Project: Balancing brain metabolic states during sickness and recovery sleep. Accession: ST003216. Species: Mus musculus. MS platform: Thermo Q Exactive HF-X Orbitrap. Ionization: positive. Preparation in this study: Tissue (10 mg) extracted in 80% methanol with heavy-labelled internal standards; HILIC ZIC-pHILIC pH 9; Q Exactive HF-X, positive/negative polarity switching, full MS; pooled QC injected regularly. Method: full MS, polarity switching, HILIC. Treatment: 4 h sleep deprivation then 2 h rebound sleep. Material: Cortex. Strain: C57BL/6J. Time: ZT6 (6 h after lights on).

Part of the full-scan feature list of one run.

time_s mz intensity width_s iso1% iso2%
809 193.993 3.5e5 25 - -
810 499.040 2.0e6 10 8 -
810 675.004 7.7e5 10 - -
810 850.968 4.1e5 11 - -
810 683.018 2.7e5 10 - -
811 104.071 5.7e6 53 - -
811 84.081 1.4e6 10 - -
811 137.103 1.2e6 10 - -
811 176.952 9.5e5 15 - -
811 90.095 7.4e5 9 - -
811 507.054 7.2e5 12 - -
811 176.992 5.9e5 8 - -
811 323.076 5.1e5 10 - -
811 193.976 3.3e5 15 - -
811 352.881 3.1e5 16 - -
811 167.107 2.4e5 103 - -
813 155.127 4.0e6 11 - -
813 176.989 5.7e5 7 - -
813 212.101 5.5e5 211 - -
814 122.081 3.1e6 7 - -
814 171.113 2.6e6 13 - -
814 114.066 1.9e6 6 - -
815 128.107 2.2e6 38 - -
816 352.989 3.2e5 18 - -
818 176.967 9.9e5 31 - -
818 212.090 4.9e5 19 - -
818 352.922 4.5e5 25 - -
818 193.993 3.6e5 19 - -
819 176.990 8.9e5 19 - -
819 212.119 4.2e5 10 - -
819 95.997 2.4e5 11 - -
820 135.102 2.8e6 18 - -
820 199.987 1.9e6 128 - -
820 260.172 3.8e5 15 - -
822 768.798 1.3e6 10 - -
822 944.761 6.0e5 10 - -
822 130.590 5.1e5 10 - -
822 832.733 2.5e5 8 - -
823 592.834 3.1e6 11 - -
823 171.113 2.7e6 8 - -
